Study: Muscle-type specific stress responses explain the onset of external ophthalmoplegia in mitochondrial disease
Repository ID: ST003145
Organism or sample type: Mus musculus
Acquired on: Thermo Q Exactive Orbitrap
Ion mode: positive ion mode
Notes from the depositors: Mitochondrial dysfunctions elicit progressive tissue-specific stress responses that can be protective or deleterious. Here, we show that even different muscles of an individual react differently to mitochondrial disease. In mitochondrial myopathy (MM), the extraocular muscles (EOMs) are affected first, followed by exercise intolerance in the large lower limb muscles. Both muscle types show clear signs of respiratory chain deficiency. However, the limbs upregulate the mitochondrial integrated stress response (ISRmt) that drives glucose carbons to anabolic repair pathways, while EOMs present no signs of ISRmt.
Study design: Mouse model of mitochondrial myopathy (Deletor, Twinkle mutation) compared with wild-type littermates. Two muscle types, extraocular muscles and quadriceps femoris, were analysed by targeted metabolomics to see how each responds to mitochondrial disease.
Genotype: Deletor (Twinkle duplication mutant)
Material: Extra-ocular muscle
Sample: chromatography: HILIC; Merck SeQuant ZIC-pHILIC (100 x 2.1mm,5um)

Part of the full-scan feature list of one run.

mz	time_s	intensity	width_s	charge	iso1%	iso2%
140.143	530	1.3e6	23	-	-	-
341.174	530	2.2e5	13	-	-	-
97.991	530	1.8e5	60	-	-	-
430.156	530	1.6e5	15	-	-	-
81.070	530	1.1e5	22	-	-	-
146.118	530	8.0e4	16	-	-	-
786.164	531	4.3e5	12	-	-	-
187.108	531	1.6e5	14	-	-	-
254.139	531	1.2e5	19	-	-	-
192.160	531	1.1e5	18	-	-	-
247.140	531	1.1e5	8	-	-	-
257.153	531	1.1e5	21	-	-	-
181.086	531	1.0e5	20	-	-	-
60.058	532	3.0e5	5	-	-	-
344.127	532	2.7e5	12	1	17	-
176.128	532	1.4e5	16	-	-	-
199.096	532	1.4e5	23	-	-	-
327.195	532	9.2e4	18	-	-	-
335.110	532	8.7e4	13	-	-	-
354.079	533	4.0e5	12	1	18	-
243.109	533	2.4e5	22	-	-	-
141.147	533	1.4e5	32	-	-	-
59.049	533	8.6e4	19	-	-	-
787.165	534	1.5e5	13	-	-	-
116.115	534	1.4e5	21	-	-	-
70.065	535	1.1e6	6	-	-	-
100.084	535	2.7e5	23	-	-	-
116.141	535	2.1e5	11	-	-	-
115.050	535	1.9e5	22	-	-	-
483.102	535	1.2e5	14	-	-	-
72.081	537	1.7e6	11	-	-	-
166.072	537	4.2e5	16	-	-	-
215.139	537	1.8e5	14	-	-	-
171.090	537	1.5e5	15	-	-	-
282.146	537	1.5e5	13	-	-	-
80.050	537	9.0e4	28	-	-	-
117.104	538	5.3e5	19	-	-	-
118.082	538	2.4e5	34	-	-	-
214.082	538	1.6e5	15	-	-	-
277.089	538	8.8e4	13	-	-	-
306.264	538	7.9e4	70	-	-	-
133.061	539	3.5e5	18	-	-	-
240.109	539	2.9e5	18	-	-	-
60.058	539	2.8e5	6	-	-	-
228.232	539	1.1e5	93	-	-	-
116.122	539	9.0e4	18	-	-	-
218.102	540	1.0e5	16	-	-	-
192.175	540	9.7e4	29	-	-	-
126.103	540	9.3e4	16	-	-	-
139.018	541	3.7e5	78	-	-	-
381.180	541	1.5e5	19	-	-	-
164.067	541	1.3e5	87	-	-	-
116.066	542	7.7e5	6	-	-	-
116.077	542	4.1e5	14	-	-	-
131.082	542	2.4e5	13	-	-	-
59.063	542	1.7e5	7	-	-	-
152.071	542	1.6e5	12	-	-	-
104.107	542	1.5e5	19	-	-	-
116.066	544	8.7e5	13	-	-	-
60.058	544	3.0e5	5	-	-	-
116.064	544	1.6e5	22	-	-	-
254.080	544	1.6e5	18	-	-	-
588.110	545	3.0e5	14	1	26	-
290.160	545	1.4e5	14	-	-	-
116.066	546	1.2e6	12	-	-	-
117.066	546	1.6e5	16	-	-	-
329.154	546	8.5e4	19	-	-	-
156.102	546	8.3e4	29	-	-	-
157.097	547	3.4e5	18	-	-	-
177.098	547	2.3e5	15	-	-	-
222.149	547	2.0e5	18	-	-	-
214.180	547	7.7e4	26	-	-	-
132.077	548	3.5e5	40	-	-	-
354.202	548	2.2e5	15	-	-	-
309.148	548	2.0e5	16	-	-	-
274.201	548	1.7e5	25	-	-	-
269.133	548	1.6e5	14	-	-	-
216.123	548	1.2e5	64	-	-	-
231.134	549	6.9e5	11	-	-	-
99.055	549	8.6e4	26	-	-	-
179.128	549	8.0e4	13	-	-	-
115.070	549	7.7e4	52	-	-	-
116.067	551	1.2e6	11	-	-	-
323.039	551	9.5e4	11	-	-	-
298.106	551	7.8e4	14	-	-	-
82.053	552	1.1e6	15	-	-	-
116.074	552	9.7e5	14	-	-	-
400.146	552	1.9e5	13	-	-	-
126.022	552	7.7e4	22	-	-	-
327.158	553	1.7e6	16	1	15	-
102.091	553	1.4e6	11	1	7	-
189.123	553	1.3e6	15	1	8	-
231.170	553	3.6e5	14	-	-	-
153.041	553	3.6e5	15	-	-	-
399.162	553	2.4e5	9	-	-	-
208.064	553	1.9e5	13	-	-	-
206.154	553	1.5e5	21	-	-	-
198.089	554	1.0e6	14	1	7	-
285.083	554	2.1e5	14	-	-	-
270.148	554	1.3e5	13	-	-	-
222.170	554	8.2e4	76	-	-	-
150.077	555	1.5e5	16	-	-	-
230.114	555	8.0e4	14	-	-	-
136.076	556	1.4e6	6	-	-	-
371.315	556	1.5e5	29	-	-	-
132.066	556	8.4e4	19	-	-	-
322.055	558	6.2e5	15	1	16	-
183.044	558	5.2e5	20	-	-	-
169.086	558	1.1e5	27	-	-	-
202.082	558	8.7e4	13	-	-	-
188.165	558	8.0e4	13	-	-	-
59.062	559	2.3e5	16	-	-	-
82.053	560	1.1e6	87	-	-	-
61.040	560	8.1e5	114	-	-	-
186.185	560	4.8e5	33	-	-	-
306.081	560	2.3e5	15	-	-	-
135.030	560	2.0e5	12	-	-	-
393.169	560	9.7e4	11	-	-	-
137.060	560	9.6e4	11	-	-	-
146.081	561	1.8e6	15	1	9	-
282.120	561	1.3e6	19	1	16	-
147.044	561	4.4e5	6	-	-	-
190.144	561	4.2e5	15	-	-	-
230.152	561	1.8e5	12	-	-	-
247.129	561	1.7e5	12	-	-	-
229.164	561	1.6e5	13	-	-	-
219.123	561	1.2e5	8	-	-	-
223.108	561	1.2e5	11	-	-	-
117.074	562	1.6e6	7	-	-	-
123.044	562	4.3e5	13	-	-	-
212.106	562	2.1e5	16	-	-	-
229.167	562	1.8e5	13	-	-	-
270.120	562	1.3e5	13	-	-	-
163.071	562	1.2e5	9	-	-	-
201.112	564	2.2e5	16	-	-	-
175.097	564	1.0e5	9	-	-	-
332.185	564	8.1e4	13	-	-	-
180.069	564	7.8e4	7	-	-	-
147.044	565	4.9e5	9	-	-	-
198.011	565	1.9e5	19	-	-	-
182.073	565	1.7e5	12	-	-	-
91.054	565	1.0e5	12	-	-	-
143.068	565	8.9e4	11	-	-	-
214.099	566	2.6e5	25	-	-	-
192.123	566	1.1e5	12	-	-	-
171.138	566	1.1e5	11	-	-	-
118.065	566	9.0e4	9	-	-	-
143.082	567	1.7e6	13	-	-	-
144.066	567	4.0e5	21	-	-	-
119.049	567	2.4e5	15	-	-	-
380.110	567	2.1e5	8	-	-	-
719.056	567	1.6e5	5	-	-	-
308.091	567	1.6e5	16	-	-	-
418.157	567	1.5e5	18	-	-	-
247.165	567	1.2e5	20	-	-	-
120.102	567	9.1e4	25	-	-	-
204.098	567	8.9e4	12	-	-	-
59.073	568	5.5e5	8	-	-	-
283.050	568	1.3e5	7	-	-	-
183.078	568	1.1e5	13	-	-	-
711.069	569	5.3e5	13	-	-	-
216.063	569	2.2e5	7	-	-	-
192.050	569	1.4e5	11	-	-	-
276.144	569	1.3e5	6	-	-	-
60.081	571	5.8e5	10	-	-	-
717.059	571	3.0e5	12	-	-	-
139.123	571	2.8e5	7	-	-	-
177.043	572	6.0e5	14	-	-	-
179.041	572	5.9e5	16	-	-	-
715.063	572	5.5e5	14	-	-	-
136.022	572	4.9e5	193	-	-	-
240.108	572	4.0e5	14	-	-	-
149.027	572	3.8e5	9	-	-	-
210.062	572	2.6e5	8	-	-	-
369.213	572	2.1e5	6	-	-	-
285.047	572	1.7e5	9	-	-	-
162.097	573	1.2e6	8	-	-	-
204.123	573	8.0e5	13	-	-	-
138.066	573	5.0e5	141	-	-	-
176.128	573	3.5e5	6	-	-	-
338.050	573	3.4e5	6	-	-	-
167.056	573	2.5e5	9	-	-	-
228.196	573	2.4e5	9	-	-	-
59.073	574	1.7e6	6	-	-	-
162.133	574	1.6e6	12	-	-	-
162.125	574	1.5e6	13	-	-	-
713.066	574	9.0e5	12	-	-	-
217.107	574	3.5e5	104	-	-	-
55.054	574	2.6e5	5	-	-	-
251.185	574	2.5e5	9	-	-	-
162.100	575	1.4e6	10	-	-	-
160.154	575	4.7e5	17	-	-	-
100.112	575	2.2e5	20	-	-	-
161.893	576	6.6e5	16	-	-	-
81.045	576	6.5e5	180	-	-	-
85.028	576	5.0e5	9	-	-	-
167.070	576	2.7e5	10	-	-	-
114.066	577	1.8e6	42	-	-	-
58.064	577	8.1e5	12	-	-	-
97.040	577	6.1e5	8	-	-	-
